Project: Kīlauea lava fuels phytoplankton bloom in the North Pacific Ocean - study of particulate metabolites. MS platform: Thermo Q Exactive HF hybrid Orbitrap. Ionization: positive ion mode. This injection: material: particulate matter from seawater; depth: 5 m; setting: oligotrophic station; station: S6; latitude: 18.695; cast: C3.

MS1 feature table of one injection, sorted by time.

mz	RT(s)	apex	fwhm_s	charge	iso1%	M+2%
293.9993	465	6.2e4	8	-	-	-
141.9835	465	5.6e4	6	-	-	-
209.5730	465	4.2e4	4	-	-	-
111.5221	465	4.1e4	3	-	-	-
124.0413	466	2.4e5	6	-	-	-
274.0897	466	9.8e4	3	2	27	-
279.0304	466	3.2e4	9	-	-	-
158.0029	466	3.9e5	2	-	-	-
380.0952	466	8.3e4	5	-	-	-
180.0729	466	3.9e5	7	-	-	-
167.5484	466	9.9e4	10	-	-	-
181.0717	466	5.6e4	6	-	-	-
200.5862	466	3.9e4	6	-	-	-
236.0715	466	3.9e4	8	-	-	-
101.0795	466	3.2e4	72	-	-	-
196.0480	467	3.3e5	6	-	-	-
200.9913	467	5.4e4	34	-	-	-
354.0888	467	4.1e4	5	-	-	-
197.0196	467	3.9e4	2	-	-	-
276.9334	467	4.5e4	48	-	-	-
124.0445	467	8.5e4	2	-	-	-
274.9931	467	7.7e4	332	-	-	-
101.7687	467	3.9e4	4	-	-	-
102.3008	467	3.3e4	4	-	-	-
144.9945	467	3.7e4	13	-	-	-
156.9906	468	2.0e5	4	-	-	-
111.5218	468	4.0e4	7	-	-	-
209.0767	468	7.3e4	3	-	-	-
102.0917	468	7.2e4	10	-	-	-
111.0206	468	4.8e5	7	-	-	-
158.0029	469	4.3e5	5	-	-	-
102.0275	469	8.8e4	10	-	-	-
357.1685	469	7.2e4	3	-	-	-
304.1756	469	6.3e4	3	-	-	-
276.0148	469	5.3e4	10	-	-	-
290.2690	469	4.9e4	11	-	-	-
309.1309	469	1.4e5	3	-	-	-
102.0917	469	7.1e4	2	-	-	-
113.0600	469	5.8e4	4	-	-	-
589.3021	470	3.9e4	3	-	-	-
124.0413	470	2.4e5	5	-	-	-
156.9907	471	1.9e5	4	-	-	-
139.0074	471	3.4e4	4	-	-	-
112.0375	471	4.0e4	29	-	-	-
122.5564	471	3.9e4	33	-	-	-
214.1101	471	3.3e4	4	-	-	-
188.5634	471	2.0e5	9	-	-	-
222.6145	471	5.9e4	3	-	-	-
101.7687	471	3.6e4	11	-	-	-
102.3008	471	3.4e4	11	-	-	-
95.0496	472	2.5e5	9	-	-	-
209.0767	473	8.3e4	2	-	-	-
158.0029	473	4.2e5	22	1	5	-
225.0546	473	5.3e4	3	-	-	-
197.0202	473	4.7e4	7	-	-	-
122.5381	473	4.2e4	11	-	-	-
124.0422	474	2.4e5	2	-	-	-
99.0141	474	3.8e4	4	-	-	-
262.2377	474	9.6e4	12	-	-	-
124.0440	474	6.7e4	3	-	-	-
111.5221	474	4.2e4	4	-	-	-
115.0592	475	3.4e4	22	-	-	-
208.5964	475	7.6e4	3	-	-	-
141.9835	475	5.3e4	11	-	-	-
272.1856	476	3.7e5	3	1	18	-
300.2169	476	1.4e5	3	1	19	-
195.1380	476	1.2e5	3	-	-	-
222.6133	476	6.2e4	4	-	-	-
151.1481	476	3.5e4	3	-	-	-
277.1410	476	6.6e4	3	-	-	-
111.5212	476	4.0e4	4	-	-	-
156.9906	476	1.9e5	2	-	-	-
102.0276	477	9.3e4	3	-	-	-
102.0410	477	8.9e4	32	-	-	-
353.1571	477	7.6e4	2	-	-	-
122.5378	477	4.4e4	5	-	-	-
139.0069	477	3.6e4	3	-	-	-
197.0201	477	4.4e4	10	-	-	-
118.1229	477	3.9e4	4	-	-	-
348.2017	477	6.1e4	3	-	-	-
260.1219	477	3.4e4	3	-	-	-
166.0645	478	2.6e5	8	1	8	-
198.1853	478	1.2e5	3	-	-	-
266.1727	478	1.1e5	3	-	-	-
181.1587	478	3.7e4	4	-	-	-
198.0172	478	3.3e4	7	-	-	-
156.9907	478	1.9e5	4	-	-	-
289.2486	478	8.4e4	3	-	-	-
102.0917	478	7.2e4	9	-	-	-
180.1747	478	6.9e4	3	-	-	-
111.0206	478	5.1e5	11	-	-	-
152.1434	478	5.0e4	2	-	-	-
358.1749	479	1.4e5	3	1	23	-
111.5222	479	5.5e4	7	-	-	-
236.0856	479	8.6e4	2	-	-	-
179.0863	479	3.9e4	2	-	-	-
124.0414	479	2.2e5	9	-	-	-
222.6150	479	5.3e4	5	-	-	-
312.1694	479	4.8e4	2	-	-	-
231.1592	480	1.5e5	3	-	-	-
